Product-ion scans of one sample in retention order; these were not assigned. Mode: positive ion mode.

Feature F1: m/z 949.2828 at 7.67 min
MINOR [5-25%]: 359.1599, 360.1630, 377.1656, 391.2423, 394.1052, 427.1324, 477.1842, 478.1900, 494.1996, 495.1971, 506.1725, 508.2119, 509.2152, 521.2070, 527.2251, 528.2224, 554.2202, 683.3540, 695.3196, 895.4241, 928.4414, 929.4351, 931.4904, 944.4552 | MAJOR [25-60%]: 526.2178, 947.4484 | DOMINANT [above 60% of base peak]: 945.4552, 946.4502

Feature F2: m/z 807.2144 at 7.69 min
MAJOR [25-60%]: 213.0749, 228.1382 | DOMINANT [above 60% of base peak]: 135.0755, 166.0532, 180.1002, 188.1506, 190.0936, 229.1582, 245.1532, 256.1832, 270.1083, 342.0776, 354.0356, 361.1743, 366.1342, 415.2670, 419.1122, 438.2538, 443.2169, 606.4303, 618.7387, 691.3506, 705.3143, 720.3860, 773.3544, 788.3726, 788.3887, 789.4027

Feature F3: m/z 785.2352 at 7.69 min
MAJOR [25-60%]: 123.1132, 137.1324, 168.0889, 197.0176, 236.9872, 240.0332, 280.0764, 281.1892, 283.2352, 354.2538, 374.1744, 393.1795, 477.3365, 515.3153, 551.1819, 564.1994, 569.2448, 583.2990, 621.2446, 623.2422, 646.3395, 721.3050, 721.4029, 725.9087, 767.3897, 768.3940 | DOMINANT [above 60% of base peak]: 373.1723, 391.1825

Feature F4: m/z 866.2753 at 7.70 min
MINOR [5-25%]: 229.1402, 286.1825, 299.1611, 304.1940, 383.2128, 388.2291, 402.2766, 482.2399, 483.2473, 500.2517, 572.2934, 573.3030, 606.2517, 616.3264, 617.3197, 633.3276, 763.4263, 798.4025, 799.4129, 800.4156, 801.4064, 830.4401, 832.4465, 852.4584 | MAJOR [25-60%]: 615.3201, 850.4480 | DOMINANT [above 60% of base peak]: 848.4423, 849.4476

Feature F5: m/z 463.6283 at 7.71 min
MINOR [5-25%]: 171.1227, 184.0703, 185.1600, 189.1127, 192.1075, 196.0636, 291.2725, 324.1515, 332.1543, 335.1498, 336.1470, 359.1691, 369.1526, 377.0208, 403.3183, 404.2661, 405.6837, 416.1883, 416.2411, 424.2655, 429.3593, 431.7874, 444.3784, 448.3516, 455.2293, 461.1759, 461.3683 | DOMINANT [above 60% of base peak]: 461.2863

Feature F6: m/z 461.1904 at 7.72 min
DOMINANT [above 60% of base peak]: 102.0588, 105.0702, 116.0737, 145.0984, 154.1230, 161.0853, 179.0162, 186.0656, 191.1460, 193.1238, 225.0469, 226.2546, 234.1681, 239.2351, 274.0408, 322.1946, 335.1506, 377.1909, 394.0207, 396.3864, 404.2300, 416.3629, 426.0915, 440.3627, 441.3557, 442.3541, 459.2719, 459.3060

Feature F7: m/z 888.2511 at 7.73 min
MINOR [5-25%]: 121.0705, 145.0624, 189.1237, 216.1419, 339.1451, 465.2833, 513.2216, 518.4056, 523.2696, 601.2227, 643.3483, 650.2921, 653.2513, 653.2874, 808.4598, 835.4280, 844.4135, 845.4053, 846.4259, 854.2729, 854.4927, 884.5508 | MAJOR [25-60%]: 642.3262, 651.3200, 652.2716, 852.4578, 886.5168 | DOMINANT [above 60% of base peak]: 651.2627

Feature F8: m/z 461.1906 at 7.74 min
DOMINANT [above 60% of base peak]: 172.0246, 201.1593, 207.8181, 235.2382, 251.2070, 260.0903, 260.2155, 268.7006, 270.1476, 293.1605, 314.2491, 330.1661, 331.2590, 335.1458, 337.1599, 365.1907, 395.3055, 397.3418, 423.3272, 424.1670, 426.0963, 428.0243, 428.0843, 435.6790, 444.2526, 453.7147, 458.3596, 459.2744

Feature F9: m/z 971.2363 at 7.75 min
TRACE [below 5%]: 122.1040, 135.0779, 162.0972, 226.9538, 325.0621, 550.2061, 579.1971, 627.8058, 694.2842, 735.2972, 768.3401, 865.3879, 867.3638, 868.3430, 870.5143, 905.4288, 948.4233, 949.4219, 952.4464 | MINOR [5-25%]: 765.3212, 767.3102, 866.3871, 906.4382, 950.4236 | MAJOR [25-60%]: 966.4318, 969.4329 | DOMINANT [above 60% of base peak]: 967.4359, 968.4336

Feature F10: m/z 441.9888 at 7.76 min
TRACE [below 5%]: 371.1299, 410.0955, 439.3535 | MINOR [5-25%]: 368.1301, 370.1285, 405.1089, 407.1075, 409.1077, 440.0817 | MAJOR [25-60%]: 408.1024 | DOMINANT [above 60% of base peak]: 404.1082, 406.1040

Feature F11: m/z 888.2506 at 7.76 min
MAJOR [25-60%]: 192.1324, 237.1652, 249.0921, 251.1315, 292.2619, 304.1967, 312.2144, 312.8547, 318.2811, 339.1691, 361.2126, 404.1823, 448.1075, 454.3596, 571.2889, 579.2119, 597.7101, 637.3109, 643.3348, 697.8602, 845.4265, 858.3557, 872.4040, 886.3994, 886.4480 | DOMINANT [above 60% of base peak]: 651.2630, 652.2692, 852.4695

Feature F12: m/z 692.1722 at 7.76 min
MINOR [5-25%]: 133.0999, 190.0829, 197.0821, 201.1593, 208.1159, 209.1237, 223.0650, 231.1087, 234.1001, 256.2663, 261.1089, 276.0985, 277.1024, 308.0476, 315.1613, 316.1562, 325.2777, 334.1959, 338.1532, 345.1697, 358.1571, 459.2100, 500.1956, 647.3199 | MAJOR [25-60%]: 314.1546, 344.1671, 457.2154 | DOMINANT [above 60% of base peak]: 356.1684

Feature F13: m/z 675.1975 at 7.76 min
DOMINANT [above 60% of base peak]: 130.0739, 135.1196, 141.1300, 163.1454, 206.1515, 207.1675, 220.1186, 234.0891, 236.0999, 262.1615, 273.1457, 293.0619, 302.0970, 303.1563, 346.2201, 365.3012, 375.2769, 383.1704, 451.2176, 480.1756, 497.3645, 501.2019, 509.6935, 554.2095, 557.7146, 611.4744, 664.2819, 672.3279

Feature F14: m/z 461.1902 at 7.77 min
TRACE [below 5%]: 149.0442, 292.1428, 332.0348, 378.1928, 387.6515, 404.1103, 407.4615, 410.1023, 410.1614, 432.0664, 448.0721, 449.7519, 458.3727, 459.2807 | MINOR [5-25%]: 192.1848, 262.1808, 390.1136, 392.1115, 393.1145, 403.3146, 406.0953, 417.2813, 427.0925, 429.0907, 442.0800, 443.1048 | DOMINANT [above 60% of base peak]: 426.0876, 428.0870

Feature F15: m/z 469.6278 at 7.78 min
MINOR [5-25%]: 116.0717, 154.1355, 171.0187, 220.1954, 295.1779, 309.1488, 373.7015, 392.1043, 393.1063, 395.1184, 396.1003, 396.1411, 402.3201, 409.3115, 441.3175, 447.7056, 466.0547, 466.3145, 467.0719, 467.2680 | MAJOR [25-60%]: 429.0879, 431.0881, 434.0779, 466.5337, 467.5384, 468.0565 | DOMINANT [above 60% of base peak]: 430.0823, 432.0813

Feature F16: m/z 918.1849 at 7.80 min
MAJOR [25-60%]: 135.0803, 143.0871, 145.0673, 147.1022, 157.0372, 177.1282, 186.1064, 265.1375, 296.6911, 299.1998, 320.1620, 332.0892, 334.2141, 352.2111, 392.2296, 461.2275, 481.0399, 606.3772, 717.2764, 778.3163, 814.7592, 819.3838, 850.4274, 896.4726, 914.4919, 916.4991 | DOMINANT [above 60% of base peak]: 915.4849, 916.4223

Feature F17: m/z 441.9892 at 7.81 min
TRACE [below 5%]: 196.0450, 369.1370, 371.1294, 372.1245, 404.0670 | MINOR [5-25%]: 368.1332, 370.1274, 405.1103, 407.1080, 409.1048, 440.0850 | MAJOR [25-60%]: 408.1010 | DOMINANT [above 60% of base peak]: 404.1073, 406.1047

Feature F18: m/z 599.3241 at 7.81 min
MINOR [5-25%]: 129.0613, 135.9096, 157.1044, 173.1358, 185.0275, 209.1156, 247.1267, 254.0888, 269.2230, 277.1464, 293.1676, 297.1952, 326.1505, 343.1389, 351.2408, 371.1937, 375.2535, 414.1652, 434.3677, 513.2265, 542.1608, 556.3432, 560.3873, 595.3788, 597.2668, 597.3689, 597.3772 | DOMINANT [above 60% of base peak]: 299.1942

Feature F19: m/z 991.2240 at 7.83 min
MINOR [5-25%]: 135.1196, 169.0620, 292.1801, 528.3121, 563.2596, 629.3383, 813.4075, 822.4225, 872.4563, 960.4865, 969.5096, 971.5099, 974.4487, 977.4653, 986.5118, 989.5086 | MAJOR [25-60%]: 299.1970, 892.3535, 914.4139, 934.4479, 968.5298, 973.4255, 977.5019, 987.4969 | DOMINANT [above 60% of base peak]: 891.3372, 932.4448, 933.4308, 988.5212

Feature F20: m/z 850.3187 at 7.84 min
MINOR [5-25%]: 156.1059, 246.2202, 388.2874, 503.3130, 720.5051 | MAJOR [25-60%]: 116.0694, 184.0956, 200.1256, 290.2540, 299.1985, 392.2531, 466.3321, 595.4523, 597.4619, 599.2484, 617.3706, 619.3717, 631.3914, 793.3445, 802.4579, 833.4873, 834.4899, 835.4900, 847.3947, 847.4726, 848.4752 | DOMINANT [above 60% of base peak]: 288.2300, 832.4794

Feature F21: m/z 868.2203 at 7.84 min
MAJOR [25-60%]: 174.1086, 184.1001, 213.1274, 221.1472, 237.1590, 246.2421, 319.1273, 361.1747, 372.1565, 401.1393, 450.1697, 537.3615, 561.2416, 615.4321, 704.3887, 756.3163, 851.3769 | DOMINANT [above 60% of base peak]: 320.1298, 351.1550, 427.2385, 428.2531, 495.1816, 610.4462, 617.2666, 790.4381, 836.3652, 836.5129, 866.4771

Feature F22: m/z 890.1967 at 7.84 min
MAJOR [25-60%]: 159.0762, 191.0746, 247.1360, 249.1140, 312.1581, 321.2631, 342.1773, 370.0940, 651.2722, 678.2956, 738.3638, 830.4092, 876.3938 | DOMINANT [above 60% of base peak]: 141.0496, 217.0851, 294.1428, 299.1788, 299.2007, 356.2936, 422.0773, 456.6615, 623.3663, 689.2812, 689.4688, 792.3527, 828.3842, 888.4866, 888.5632

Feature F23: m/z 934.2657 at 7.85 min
MAJOR [25-60%]: 119.0905, 150.0883, 154.1255, 165.0573, 204.1538, 345.6759, 368.0066, 426.1163, 499.1901, 540.3087, 551.2712, 603.2203, 659.3268, 835.3922, 899.3962, 918.3942, 925.1028 | DOMINANT [above 60% of base peak]: 554.2538, 833.4149, 834.3660, 872.4364, 872.4934, 916.4477, 917.4575, 930.5401, 931.5236, 932.3853, 932.4532

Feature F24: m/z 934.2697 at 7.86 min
MINOR [5-25%]: 179.0616, 197.0318, 235.1499, 299.1986, 399.1451, 422.3292, 459.1954, 474.1554, 665.2825, 665.7292, 703.3752, 716.3652, 722.3091, 834.3682, 837.3740, 848.4091, 902.9571, 913.5244, 918.4466, 931.5041 | MAJOR [25-60%]: 733.3575, 872.4686, 902.4378, 916.4507, 917.4471, 932.5223 | DOMINANT [above 60% of base peak]: 932.3898, 932.4473

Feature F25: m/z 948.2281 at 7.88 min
MAJOR [25-60%]: 141.0946, 145.1057, 229.1164, 294.1805, 374.1942, 449.3849, 476.1770, 478.1853, 499.1592, 522.0827, 526.2059, 627.3578, 659.2652, 683.4211, 734.2961, 735.3230, 748.3307, 809.4002, 862.3420, 886.4367, 916.5284, 927.4325, 943.5053, 944.4578, 945.4520 | DOMINANT [above 60% of base peak]: 918.4277, 946.3969, 946.4479

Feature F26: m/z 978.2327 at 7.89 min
MINOR [5-25%]: 175.1553, 180.1043, 193.0742, 195.1425, 207.0702, 316.0308, 324.0859, 365.1340, 368.2321, 413.0887, 465.3053, 525.2385, 763.3029, 915.4218, 916.4244, 917.4516, 960.4941, 962.4359, 965.8787, 969.4506, 975.4581 | MAJOR [25-60%]: 889.4280, 933.4037, 946.4155, 951.4478, 960.4396, 962.5132 | DOMINANT [above 60% of base peak]: 976.4108

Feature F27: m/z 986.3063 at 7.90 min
MINOR [5-25%]: 116.0735, 156.0994, 167.0649, 184.0934, 186.0894, 190.0879, 221.1481, 237.1287, 290.1625, 313.1850, 408.9563, 451.1954, 458.2694, 576.3141, 651.2595, 651.3623, 778.8586, 942.4623, 971.4884, 972.5150, 984.4443, 984.4628, 984.4891 | MAJOR [25-60%]: 969.5069, 970.4957, 982.4507, 983.4077 | DOMINANT [above 60% of base peak]: 968.5001

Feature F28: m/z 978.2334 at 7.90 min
MAJOR [25-60%]: 133.1051, 164.0741, 173.0909, 224.0467, 254.1738, 260.9347, 266.0806, 311.2299, 416.0293, 440.0924, 469.0807, 489.2616, 493.2091, 570.1941, 579.2058, 658.4155, 740.4186, 749.8162, 780.3533, 914.4142, 915.4238, 932.4106, 933.3779, 943.4890, 946.5249, 960.4725, 960.5250 | DOMINANT [above 60% of base peak]: 976.4246

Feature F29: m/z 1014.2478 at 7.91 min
MAJOR [25-60%]: 136.0763, 193.1180, 279.0972, 391.2425, 488.6895, 539.1795, 546.1892, 564.1914, 609.2262, 701.3115, 795.3458, 826.2756, 862.2820, 882.3486, 895.4181, 978.4366, 998.4704, 1010.4947, 1011.4924 | DOMINANT [above 60% of base peak]: 163.1498, 568.2427, 596.2261, 597.2256, 763.3102, 964.4305, 982.4426, 996.4440, 1012.5203

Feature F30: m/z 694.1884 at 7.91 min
MINOR [5-25%]: 119.0837, 133.0980, 223.0680, 224.0730, 234.0953, 236.0736, 262.8154, 276.1098, 277.1111, 284.0258, 290.1218, 328.2880, 344.1692, 354.2599, 357.1713, 358.1751, 367.1896, 374.2278, 428.3440, 457.2132, 513.2263, 593.2894, 594.2884, 676.3246, 690.7691 | MAJOR [25-60%]: 314.1562, 692.4592 | DOMINANT [above 60% of base peak]: 356.1681

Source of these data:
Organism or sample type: Cyanobacteria
Mass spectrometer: maXis
Preparation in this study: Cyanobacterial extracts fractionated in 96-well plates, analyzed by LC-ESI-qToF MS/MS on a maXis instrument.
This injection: method: LC-ESI-qToF MS/MS, maXis
Data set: Cyanobacteria
